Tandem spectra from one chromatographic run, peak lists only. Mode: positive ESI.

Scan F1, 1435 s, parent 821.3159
71.0690 Th, 3; 83.1080 Th, 4; 84.0010 Th, 5; 85.0960 Th, 4; 86.0581 Th, 81; 87.0120 Th, 7; 95.0451 Th, 6; 97.0921 Th, 3; 109.1310 Th, 4; 130.0540 Th, 10; 184.0831 Th, 100; 185.0570 Th, 14; 198.0270 Th, 4; 530.1890 Th, 4; 546.1180 Th, 5; 638.4870 Th, 7; 697.5430 Th, 3; 762.5040 Th, 7

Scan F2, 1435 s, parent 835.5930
86.0971 Th, 7; 184.0681 Th, 100; 185.0930 Th, 35; 186.0421 Th, 24

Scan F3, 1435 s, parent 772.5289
86.1090 Th, 5; 184.0650 Th, 100; 185.0461 Th, 28; 186.0670 Th, 10; 385.3130 Th, 13; 388.2931 Th, 4

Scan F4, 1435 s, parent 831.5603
86.0781 Th, 15; 146.9281 Th, 27; 184.0660 Th, 44; 185.0830 Th, 5; 571.5811 Th, 14; 625.5140 Th, 3; 626.5811 Th, 12; 646.5520 Th, 10; 647.4611 Th, 21; 648.5600 Th, 100; 771.5410 Th, 3; 772.5350 Th, 36

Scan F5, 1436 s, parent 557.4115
59.9480 Th, 3; 265.2850 Th, 4; 283.3140 Th, 3; 389.2560 Th, 12; 445.2810 Th, 100; 501.4210 Th, 56; 539.6050 Th, 16

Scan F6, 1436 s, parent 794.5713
86.0400 Th, 6; 146.9361 Th, 9; 184.0361 Th, 100; 185.0141 Th, 20; 185.9491 Th, 6; 650.5001 Th, 5; 672.6580 Th, 38

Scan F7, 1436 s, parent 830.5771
86.0861 Th, 13; 146.9230 Th, 22; 184.0611 Th, 22; 570.6080 Th, 10; 625.6050 Th, 14; 645.6340 Th, 5; 646.5360 Th, 15; 647.5460 Th, 100; 771.5880 Th, 36

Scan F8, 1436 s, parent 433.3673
56.9621 Th, 49; 68.9601 Th, 36; 71.0411 Th, 68; 83.0641 Th, 34; 85.1070 Th, 56; 97.0841 Th, 34; 111.0250 Th, 17; 119.0620 Th, 100; 120.1610 Th, 49; 123.0770 Th, 24; 125.0720 Th, 11; 135.0931 Th, 35; 136.0550 Th, 18; 141.1420 Th, 14; 148.9560 Th, 43; 151.0530 Th, 47; 165.1420 Th, 12; 167.0670 Th, 69; 177.0940 Th, 13; 191.1180 Th, 10; 377.2531 Th, 13; 415.4310 Th, 24

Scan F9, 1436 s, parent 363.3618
57.0021 Th, 40; 68.9850 Th, 3; 71.0091 Th, 9; 80.9420 Th, 8; 83.0860 Th, 5; 85.0061 Th, 5; 95.0670 Th, 11; 109.0851 Th, 4; 121.0690 Th, 4; 123.1400 Th, 7; 141.1180 Th, 4; 149.0070 Th, 100; 181.1870 Th, 3; 202.1030 Th, 3; 237.1050 Th, 3; 250.9740 Th, 13; 307.3760 Th, 4; 345.2671 Th, 5

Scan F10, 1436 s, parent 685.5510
184.0950 Th, 15; 355.0370 Th, 4; 359.0650 Th, 4; 570.6010 Th, 100

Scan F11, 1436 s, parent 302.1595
54.9630 Th, 10; 71.0090 Th, 3; 81.0360 Th, 4; 93.0520 Th, 3; 99.0751 Th, 100; 123.0590 Th, 6; 133.0940 Th, 3; 141.0461 Th, 7; 163.0720 Th, 6; 202.0961 Th, 3; 213.1280 Th, 14; 302.1630 Th, 28

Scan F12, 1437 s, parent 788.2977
68.9761 Th, 5; 71.0081 Th, 5; 81.0110 Th, 8; 83.0020 Th, 7; 86.0780 Th, 8; 95.1300 Th, 12; 97.1220 Th, 8; 98.0840 Th, 3; 109.1410 Th, 15; 123.0891 Th, 5; 125.0530 Th, 3; 137.1260 Th, 3; 147.0060 Th, 5; 184.1340 Th, 100; 266.3300 Th, 5; 267.2860 Th, 30; 292.2621 Th, 22; 310.3030 Th, 57; 490.2220 Th, 7; 583.4530 Th, 4; 605.5620 Th, 18; 729.5450 Th, 26

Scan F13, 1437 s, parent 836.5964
86.0721 Th, 7; 184.0580 Th, 100; 184.9910 Th, 42; 186.0850 Th, 36; 187.0341 Th, 7

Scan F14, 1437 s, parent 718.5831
86.0771 Th, 4; 184.0840 Th, 100; 185.0370 Th, 6; 186.0540 Th, 4; 282.2881 Th, 4; 300.3590 Th, 5; 520.5630 Th, 5; 538.5731 Th, 29; 556.5930 Th, 11

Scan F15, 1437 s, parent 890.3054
86.0941 Th, 56; 119.0721 Th, 13; 184.1760 Th, 17; 267.3140 Th, 33; 267.7191 Th, 22; 268.2590 Th, 100; 269.1140 Th, 24; 478.3000 Th, 22; 503.3591 Th, 13; 562.3800 Th, 23; 589.8361 Th, 71; 590.2980 Th, 52; 633.9091 Th, 24; 634.2910 Th, 37; 704.2330 Th, 13; 746.6561 Th, 28; 785.5160 Th, 17; 805.6250 Th, 13; 805.9480 Th, 22; 806.4030 Th, 14; 862.7690 Th, 15; 872.4760 Th, 42

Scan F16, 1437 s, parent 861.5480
86.1031 Th, 7; 184.0550 Th, 100; 185.0170 Th, 34; 186.0230 Th, 20; 601.6300 Th, 22

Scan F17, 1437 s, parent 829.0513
86.0330 Th, 12; 146.9570 Th, 16; 184.0561 Th, 4; 624.4700 Th, 10; 645.4791 Th, 18; 646.5660 Th, 100; 769.5050 Th, 4; 770.4271 Th, 34

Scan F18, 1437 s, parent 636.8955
104.1120 Th, 92; 184.0880 Th, 100; 384.7751 Th, 12; 386.6720 Th, 11; 393.3730 Th, 6; 400.7290 Th, 18; 412.8270 Th, 7; 428.8130 Th, 13; 442.9230 Th, 8; 470.6690 Th, 6; 471.0460 Th, 10; 484.7010 Th, 8; 485.0760 Th, 8; 485.7620 Th, 12; 511.7961 Th, 8; 513.0060 Th, 16; 525.1540 Th, 10; 528.0230 Th, 13; 554.9880 Th, 19; 581.3590 Th, 26; 618.4700 Th, 27; 620.9431 Th, 11

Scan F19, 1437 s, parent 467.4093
67.0880 Th, 15; 69.0030 Th, 27; 70.9640 Th, 100; 81.0120 Th, 53; 82.9881 Th, 29; 85.0200 Th, 27; 95.0920 Th, 100; 97.1110 Th, 17; 109.1291 Th, 48; 111.0841 Th, 12; 123.0800 Th, 29; 127.0170 Th, 21; 137.0460 Th, 24; 151.1800 Th, 10; 155.0981 Th, 58; 183.0200 Th, 9; 211.1820 Th, 14; 239.2041 Th, 16; 367.3090 Th, 15; 409.0790 Th, 10; 431.4600 Th, 15; 449.4221 Th, 15

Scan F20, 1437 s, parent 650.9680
73.0281 Th, 11; 91.0300 Th, 18; 166.9950 Th, 15; 201.0690 Th, 10; 225.0120 Th, 10; 354.9810 Th, 19; 359.0240 Th, 65; 382.6790 Th, 29; 423.0191 Th, 10; 424.7370 Th, 30; 425.1380 Th, 15; 466.8720 Th, 36; 482.0141 Th, 23; 507.0731 Th, 16; 508.7720 Th, 46; 509.1440 Th, 39; 522.5601 Th, 10; 523.5270 Th, 11; 523.9430 Th, 35; 550.6190 Th, 10; 551.0640 Th, 100; 583.0560 Th, 16

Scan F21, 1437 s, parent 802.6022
86.0820 Th, 9; 147.0240 Th, 6; 184.0531 Th, 100; 619.5630 Th, 34; 743.4540 Th, 12

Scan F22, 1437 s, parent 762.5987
86.0780 Th, 5; 95.0471 Th, 4; 184.0690 Th, 100; 185.0900 Th, 13; 186.0480 Th, 6; 571.5920 Th, 11; 572.5140 Th, 7; 573.0801 Th, 4; 573.6630 Th, 37; 579.3981 Th, 3; 621.5670 Th, 7; 703.4500 Th, 5; 762.6091 Th, 20

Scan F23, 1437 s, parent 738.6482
86.0561 Th, 8; 146.9821 Th, 6; 184.0340 Th, 100; 533.3441 Th, 3; 555.6050 Th, 12; 597.5350 Th, 12; 679.5720 Th, 22

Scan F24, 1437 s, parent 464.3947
73.0390 Th, 11; 74.0420 Th, 8; 91.1060 Th, 9; 148.9070 Th, 15; 166.9221 Th, 11; 171.0901 Th, 12; 180.9140 Th, 11; 199.1111 Th, 23; 202.1480 Th, 7; 211.0190 Th, 11; 220.9401 Th, 6; 222.9511 Th, 10; 239.0450 Th, 7; 342.9310 Th, 20; 343.3711 Th, 6; 359.0471 Th, 19; 359.8850 Th, 10; 361.0161 Th, 100; 431.0320 Th, 37; 435.2350 Th, 21; 446.3720 Th, 7; 447.0880 Th, 8

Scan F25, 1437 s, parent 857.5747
86.0320 Th, 15; 86.9700 Th, 5; 147.0590 Th, 16; 184.0920 Th, 74; 185.1561 Th, 10; 283.0630 Th, 6; 575.6531 Th, 3; 651.6240 Th, 4; 652.5100 Th, 12; 672.6050 Th, 26; 673.5681 Th, 33; 674.5260 Th, 100; 797.4421 Th, 5; 798.5770 Th, 44

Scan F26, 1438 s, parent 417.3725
69.0471 Th, 8; 70.9761 Th, 7; 83.0830 Th, 8; 85.0770 Th, 5; 111.0950 Th, 5; 151.0390 Th, 100; 152.0520 Th, 53

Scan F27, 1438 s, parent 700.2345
72.9560 Th, 10; 91.0901 Th, 13; 148.9160 Th, 20; 167.0701 Th, 9; 183.9720 Th, 67; 221.0260 Th, 19; 223.0420 Th, 21; 225.0201 Th, 32; 227.0231 Th, 15; 238.9740 Th, 23; 239.9990 Th, 9; 284.9970 Th, 22; 294.9030 Th, 9; 297.1281 Th, 19; 299.0800 Th, 41; 299.9020 Th, 10; 300.9680 Th, 10; 355.0450 Th, 100; 358.9641 Th, 25; 369.2520 Th, 9; 371.0870 Th, 31; 429.0370 Th, 22

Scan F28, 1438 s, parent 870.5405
86.0321 Th, 47; 162.9341 Th, 42; 184.0150 Th, 46; 262.2411 Th, 10; 264.1280 Th, 13; 340.2300 Th, 3; 524.3470 Th, 3; 550.4070 Th, 3; 587.4070 Th, 4; 649.3951 Th, 7; 687.5130 Th, 83; 796.2480 Th, 4; 811.5380 Th, 100; 812.2291 Th, 6; 852.4290 Th, 5

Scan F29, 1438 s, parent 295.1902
56.9750 Th, 10; 73.0080 Th, 23; 91.0530 Th, 21; 221.0851 Th, 4; 225.0271 Th, 100; 227.0130 Th, 15

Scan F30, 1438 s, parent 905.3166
86.0820 Th, 6; 101.9940 Th, 8; 104.0240 Th, 10; 163.2060 Th, 8; 183.9610 Th, 7; 238.0261 Th, 5; 247.7300 Th, 8; 266.2540 Th, 13; 267.2770 Th, 100; 283.9560 Th, 8; 305.9771 Th, 28; 310.2910 Th, 16; 315.1780 Th, 6; 339.9970 Th, 6; 369.1681 Th, 7; 459.3110 Th, 5; 550.1561 Th, 13; 574.8060 Th, 6; 587.2211 Th, 6; 625.1010 Th, 8; 628.3510 Th, 8; 628.7200 Th, 44

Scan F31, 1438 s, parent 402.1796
72.9860 Th, 9; 99.0230 Th, 100; 99.9990 Th, 40; 129.0450 Th, 9; 149.0280 Th, 16; 156.9640 Th, 10; 168.0540 Th, 10; 171.0320 Th, 28; 185.0750 Th, 12; 221.1100 Th, 17; 222.0470 Th, 35; 224.9171 Th, 46; 225.9840 Th, 49; 226.9780 Th, 11; 239.1010 Th, 26; 240.1050 Th, 31; 281.9380 Th, 9; 295.1270 Th, 15; 296.0570 Th, 47; 299.1260 Th, 11; 299.9910 Th, 21; 314.1551 Th, 16

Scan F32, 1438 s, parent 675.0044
184.1240 Th, 28; 355.6840 Th, 15; 356.0210 Th, 11; 371.6720 Th, 9; 382.7710 Th, 12; 383.6870 Th, 70; 384.1001 Th, 12; 398.6940 Th, 26; 399.9250 Th, 15; 424.9550 Th, 11; 425.8160 Th, 53; 426.9241 Th, 10; 441.0681 Th, 10; 467.9210 Th, 86; 482.7440 Th, 23; 509.6620 Th, 36; 510.0171 Th, 53; 524.8330 Th, 29; 525.1780 Th, 26; 551.3730 Th, 10; 552.0420 Th, 100; 583.9630 Th, 19

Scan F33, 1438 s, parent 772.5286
86.0040 Th, 10; 147.0400 Th, 7; 184.0630 Th, 100; 185.0170 Th, 4; 186.0590 Th, 4; 315.3500 Th, 12; 386.3330 Th, 4; 591.5000 Th, 10; 715.5060 Th, 13; 757.3961 Th, 3

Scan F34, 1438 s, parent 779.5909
86.1041 Th, 17; 124.9761 Th, 3; 146.9321 Th, 22; 184.0981 Th, 100; 185.0690 Th, 25; 186.0591 Th, 17; 574.6011 Th, 15; 595.5120 Th, 15; 596.5131 Th, 72; 720.4901 Th, 32

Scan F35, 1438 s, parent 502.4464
71.0281 Th, 16; 74.0340 Th, 23; 81.0390 Th, 19; 83.0450 Th, 21; 86.1180 Th, 36; 88.0831 Th, 56; 89.1200 Th, 12; 95.0300 Th, 15; 119.0211 Th, 20; 121.0230 Th, 15; 229.2441 Th, 91; 257.1141 Th, 31; 264.1820 Th, 61; 285.2110 Th, 11; 308.2910 Th, 26; 313.3200 Th, 100; 361.2851 Th, 30; 390.1771 Th, 18; 443.1760 Th, 44; 446.2371 Th, 49; 467.4230 Th, 91; 485.3570 Th, 18

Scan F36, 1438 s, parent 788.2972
69.0460 Th, 5; 81.0720 Th, 10; 83.0341 Th, 8; 86.1031 Th, 18; 95.0910 Th, 15; 96.1221 Th, 9; 97.0730 Th, 12; 98.0191 Th, 6; 184.0141 Th, 100; 185.0571 Th, 12; 268.2961 Th, 28; 292.2360 Th, 9; 293.2610 Th, 19; 310.2300 Th, 18; 311.2440 Th, 26; 490.1660 Th, 7; 584.3010 Th, 6; 606.4820 Th, 25; 648.5280 Th, 11; 729.3820 Th, 6; 730.1750 Th, 7; 730.5891 Th, 63

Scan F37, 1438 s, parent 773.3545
86.0140 Th, 5; 95.0550 Th, 3; 184.0100 Th, 79; 185.0831 Th, 24; 186.0390 Th, 16; 221.0900 Th, 3; 225.0890 Th, 6; 239.1250 Th, 5; 269.2900 Th, 5; 295.0660 Th, 4; 314.3600 Th, 100; 385.2870 Th, 11; 386.2620 Th, 15; 388.2370 Th, 5; 389.2851 Th, 5; 490.1430 Th, 7; 590.4880 Th, 5; 649.4110 Th, 3; 756.3260 Th, 21

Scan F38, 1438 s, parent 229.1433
54.9281 Th, 9; 57.0460 Th, 9; 66.9210 Th, 3; 69.0470 Th, 15; 71.0991 Th, 4; 72.9510 Th, 3; 83.0810 Th, 6; 88.0250 Th, 10; 95.1271 Th, 5; 97.0790 Th, 3; 100.0490 Th, 100; 105.1210 Th, 6; 108.0270 Th, 8; 109.1041 Th, 5; 114.0820 Th, 13; 115.0360 Th, 11; 150.9691 Th, 7; 183.1821 Th, 4; 201.0530 Th, 3

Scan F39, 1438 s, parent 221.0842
57.0570 Th, 7; 69.0000 Th, 3; 72.9490 Th, 18; 74.0860 Th, 3; 74.9610 Th, 8; 91.0420 Th, 18; 93.0740 Th, 10; 95.1120 Th, 5; 111.0590 Th, 4; 121.0591 Th, 5; 123.0070 Th, 4; 148.9200 Th, 100; 163.1380 Th, 3; 177.0880 Th, 7; 180.9171 Th, 3; 209.0130 Th, 6

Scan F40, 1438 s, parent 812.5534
86.0721 Th, 8; 146.9240 Th, 8; 184.0750 Th, 100; 185.0311 Th, 22; 186.0831 Th, 20; 629.5330 Th, 18; 753.4930 Th, 21

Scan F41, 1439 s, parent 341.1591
54.9390 Th, 18; 56.9961 Th, 18; 68.9451 Th, 4; 71.0870 Th, 16; 73.0261 Th, 77; 80.9650 Th, 11; 83.0470 Th, 9; 91.0220 Th, 71; 95.0550 Th, 9; 98.9950 Th, 100; 109.0610 Th, 5; 120.9530 Th, 3; 123.1420 Th, 4; 135.0091 Th, 3; 137.0750 Th, 5; 269.0040 Th, 7; 271.1410 Th, 5; 285.1640 Th, 6; 323.2361 Th, 5; 324.9310 Th, 32

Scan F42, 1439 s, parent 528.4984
57.0520 Th, 7; 70.9840 Th, 7; 81.0220 Th, 7; 82.9980 Th, 9; 86.0500 Th, 15; 95.1211 Th, 13; 97.1071 Th, 7; 104.0540 Th, 60; 109.0630 Th, 9; 135.0631 Th, 9; 181.1031 Th, 9; 184.0340 Th, 75; 229.0981 Th, 39; 257.0560 Th, 31; 262.2530 Th, 7; 311.2010 Th, 50; 339.2401 Th, 32; 469.3860 Th, 11; 472.2631 Th, 17; 493.1060 Th, 12; 493.4791 Th, 100; 510.4531 Th, 25

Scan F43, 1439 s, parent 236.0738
55.9120 Th, 10; 56.9891 Th, 40; 57.9780 Th, 16; 58.9570 Th, 7; 77.0400 Th, 9; 81.1051 Th, 4; 83.0900 Th, 4; 95.0180 Th, 43; 104.0450 Th, 17; 105.0620 Th, 14; 107.1071 Th, 6; 109.0990 Th, 5; 123.9880 Th, 4; 133.0930 Th, 8; 135.0311 Th, 7; 140.9810 Th, 64; 179.0940 Th, 6; 180.0441 Th, 38; 190.1670 Th, 4; 208.0300 Th, 5; 218.0661 Th, 9; 219.0060 Th, 100

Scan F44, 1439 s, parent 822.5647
86.0210 Th, 14; 87.0881 Th, 4; 146.8411 Th, 3; 184.1210 Th, 100; 185.0650 Th, 13; 186.1801 Th, 4; 197.9991 Th, 3; 639.5540 Th, 7; 698.5870 Th, 10; 763.6530 Th, 4

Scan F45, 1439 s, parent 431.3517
56.9110 Th, 18; 71.0540 Th, 18; 85.0920 Th, 10; 151.1170 Th, 13; 163.0531 Th, 20; 164.0530 Th, 16; 165.0760 Th, 100; 166.0611 Th, 83; 167.1310 Th, 90; 175.0361 Th, 10; 177.1260 Th, 13; 178.1080 Th, 12; 179.1261 Th, 10; 191.0811 Th, 10; 192.1280 Th, 11; 193.0870 Th, 12; 205.1431 Th, 12; 206.0381 Th, 16; 207.0610 Th, 17; 361.0150 Th, 16; 403.3560 Th, 13; 413.4820 Th, 15

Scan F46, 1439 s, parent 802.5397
86.0920 Th, 11; 146.9480 Th, 12; 184.0410 Th, 100; 619.5651 Th, 58; 743.5161 Th, 23

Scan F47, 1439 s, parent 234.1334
54.9851 Th, 12; 57.0180 Th, 12; 71.0680 Th, 6; 80.9701 Th, 4; 83.0471 Th, 11; 84.0620 Th, 4; 89.0450 Th, 11; 93.0990 Th, 7; 101.0780 Th, 21; 109.1410 Th, 5; 111.0820 Th, 41; 121.9620 Th, 5; 129.0370 Th, 17; 140.9430 Th, 4; 147.0280 Th, 12; 155.0090 Th, 67; 173.1300 Th, 86; 192.0680 Th, 5; 199.1901 Th, 19; 205.9821 Th, 8; 216.1180 Th, 8; 217.0291 Th, 100

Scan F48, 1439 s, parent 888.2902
80.9221 Th, 5; 86.0310 Th, 6; 95.0910 Th, 6; 184.0541 Th, 5; 266.3351 Th, 4; 267.2640 Th, 100; 310.2180 Th, 22; 628.5440 Th, 10

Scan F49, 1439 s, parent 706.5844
86.0971 Th, 5; 184.0441 Th, 100; 185.0460 Th, 37; 186.0840 Th, 31; 187.0390 Th, 6

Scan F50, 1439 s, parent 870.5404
85.0590 Th, 7; 86.0361 Th, 43; 121.1300 Th, 8; 124.9570 Th, 7; 162.8561 Th, 47; 184.0110 Th, 70; 263.2621 Th, 17; 283.0410 Th, 100; 526.1560 Th, 6; 547.6481 Th, 11; 589.5820 Th, 27; 603.4200 Th, 8; 611.4540 Th, 12; 611.7920 Th, 12; 650.6221 Th, 7; 688.5380 Th, 47; 727.5750 Th, 7; 747.3930 Th, 7; 786.7681 Th, 38; 812.3500 Th, 39; 812.6910 Th, 65; 825.4890 Th, 9

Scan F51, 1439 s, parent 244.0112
54.9411 Th, 76; 56.9770 Th, 3; 73.0210 Th, 23; 81.0110 Th, 4; 82.9741 Th, 100; 85.0121 Th, 4; 112.0700 Th, 6; 114.0351 Th, 3; 131.8970 Th, 4; 141.9590 Th, 3; 157.8840 Th, 4; 159.9870 Th, 18; 180.0800 Th, 3; 188.0711 Th, 10; 198.1281 Th, 3; 215.9880 Th, 9; 226.1140 Th, 7

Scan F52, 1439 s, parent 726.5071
147.0081 Th, 8; 184.1290 Th, 30; 264.3051 Th, 8; 291.2680 Th, 3; 299.3141 Th, 7; 521.5781 Th, 4; 542.5490 Th, 17; 543.1641 Th, 5; 543.5460 Th, 100; 585.5911 Th, 11; 666.5620 Th, 4; 667.5170 Th, 68

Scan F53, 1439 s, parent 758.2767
184.0181 Th, 50; 185.0560 Th, 6; 186.0750 Th, 3; 299.0660 Th, 4; 570.5941 Th, 12; 571.5350 Th, 100

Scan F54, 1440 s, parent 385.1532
73.0471 Th, 17; 91.0320 Th, 26; 148.9991 Th, 37; 166.9570 Th, 22; 168.9960 Th, 12; 221.1590 Th, 21; 222.0280 Th, 11; 223.0810 Th, 24; 224.9530 Th, 67; 225.9171 Th, 18; 227.0161 Th, 100; 228.9601 Th, 22; 239.1221 Th, 27; 241.0710 Th, 41; 297.0290 Th, 13; 298.0131 Th, 22; 298.8680 Th, 18; 300.8320 Th, 16; 301.1630 Th, 12; 331.1960 Th, 27; 358.6560 Th, 16; 369.2860 Th, 17

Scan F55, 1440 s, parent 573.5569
66.9911 Th, 42; 69.0641 Th, 25; 70.0430 Th, 12; 71.0910 Th, 46; 71.9601 Th, 15; 79.0500 Th, 17; 81.0851 Th, 100; 82.0430 Th, 16; 82.9731 Th, 36; 95.0950 Th, 79; 95.9520 Th, 21; 97.0600 Th, 30; 99.0940 Th, 14; 107.0470 Th, 29; 109.0940 Th, 55; 121.1090 Th, 69; 125.0901 Th, 15; 135.0610 Th, 27; 137.1270 Th, 23; 148.9341 Th, 15; 184.0720 Th, 19; 313.2761 Th, 16

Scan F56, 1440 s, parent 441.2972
56.9091 Th, 5; 81.0360 Th, 4; 83.0151 Th, 4; 99.0701 Th, 100; 109.1030 Th, 5; 111.1220 Th, 5; 119.0570 Th, 3; 121.0371 Th, 4; 122.9681 Th, 4; 135.0320 Th, 5; 143.0310 Th, 4; 158.9540 Th, 11; 181.1060 Th, 6; 203.1460 Th, 3; 265.2640 Th, 4; 315.0101 Th, 4; 341.2380 Th, 5; 352.1100 Th, 32; 381.2801 Th, 12

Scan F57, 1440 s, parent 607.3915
148.9790 Th, 4; 166.9260 Th, 4; 221.0270 Th, 14; 225.0330 Th, 12; 239.1290 Th, 18; 295.2061 Th, 6; 298.8791 Th, 4; 327.0580 Th, 6; 383.1640 Th, 10; 425.7321 Th, 3; 439.1680 Th, 52; 495.2961 Th, 100; 551.3411 Th, 46; 553.5731 Th, 3

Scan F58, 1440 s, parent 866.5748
123.1400 Th, 10; 184.0800 Th, 78; 201.8830 Th, 22; 242.0680 Th, 10; 285.3130 Th, 9; 302.2110 Th, 11; 373.3450 Th, 9; 466.9420 Th, 10; 470.0590 Th, 9; 478.1650 Th, 12; 481.3950 Th, 17; 485.3340 Th, 9; 490.0970 Th, 13; 538.3710 Th, 11; 577.3521 Th, 9; 590.4900 Th, 19; 591.5470 Th, 97; 592.0130 Th, 9; 616.9180 Th, 14; 685.5140 Th, 100; 832.5701 Th, 14; 850.4330 Th, 17

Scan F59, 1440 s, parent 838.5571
71.0790 Th, 5; 85.0101 Th, 5; 86.0970 Th, 18; 91.0640 Th, 6; 121.0180 Th, 5; 146.9880 Th, 12; 184.1090 Th, 100; 185.9710 Th, 5; 226.8971 Th, 4; 280.3050 Th, 4; 311.2910 Th, 15; 428.7360 Th, 8; 478.0991 Th, 7; 549.0100 Th, 4; 595.4530 Th, 4; 655.5790 Th, 35; 669.3780 Th, 5; 779.6270 Th, 31; 780.8690 Th, 4; 802.9100 Th, 6; 810.3810 Th, 4; 828.4960 Th, 4

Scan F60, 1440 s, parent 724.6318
71.0160 Th, 3; 86.0870 Th, 9; 146.9530 Th, 4; 184.0461 Th, 100; 185.0500 Th, 8; 299.2730 Th, 8; 346.2071 Th, 7; 540.4590 Th, 6; 541.5630 Th, 54; 570.4940 Th, 6; 665.5720 Th, 26; 706.6071 Th, 3

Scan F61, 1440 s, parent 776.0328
86.0750 Th, 6; 184.0370 Th, 100; 356.6581 Th, 4; 384.8040 Th, 9; 426.7950 Th, 10; 441.7661 Th, 6; 468.8960 Th, 11; 510.9100 Th, 16; 514.7900 Th, 9; 542.9691 Th, 9; 579.0460 Th, 9; 591.9140 Th, 4; 606.0310 Th, 7; 715.9440 Th, 12

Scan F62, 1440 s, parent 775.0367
85.9100 Th, 18; 183.9741 Th, 23; 315.3101 Th, 26; 355.6971 Th, 20; 383.7010 Th, 35; 424.6790 Th, 19; 425.8370 Th, 88; 440.7740 Th, 36; 467.9600 Th, 90; 482.7121 Th, 24; 508.9241 Th, 17; 509.9870 Th, 100; 513.7950 Th, 52; 514.5320 Th, 18; 525.9521 Th, 24; 552.0071 Th, 27; 578.0200 Th, 48; 590.8120 Th, 16; 591.1510 Th, 22; 605.0120 Th, 37; 714.9561 Th, 64; 715.5270 Th, 18

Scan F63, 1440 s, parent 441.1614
54.9980 Th, 4; 56.9280 Th, 5; 66.8880 Th, 4; 68.9130 Th, 5; 70.9820 Th, 6; 81.0621 Th, 5; 82.9670 Th, 4; 95.0740 Th, 6; 97.1280 Th, 10; 99.0080 Th, 100; 111.1160 Th, 9; 135.1421 Th, 5; 158.9810 Th, 15; 181.0670 Th, 5; 265.1860 Th, 7; 315.1650 Th, 5; 341.3260 Th, 7; 352.0820 Th, 34; 370.7220 Th, 5; 381.3690 Th, 12; 385.2511 Th, 6; 423.1530 Th, 5

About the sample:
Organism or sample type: Homo sapiens
MS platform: Orbitrap Eclipse
Study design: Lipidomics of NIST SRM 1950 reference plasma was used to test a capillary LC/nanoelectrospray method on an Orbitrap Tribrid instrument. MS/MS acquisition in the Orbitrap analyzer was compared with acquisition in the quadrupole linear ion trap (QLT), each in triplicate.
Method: MS/MS in quadrupole linear ion trap
Material: plasma (NIST SRM 1950 reference material)
Dataset: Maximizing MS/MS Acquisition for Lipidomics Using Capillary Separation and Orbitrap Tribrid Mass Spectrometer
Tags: lipidomics, nanoLC, tribrid instrument
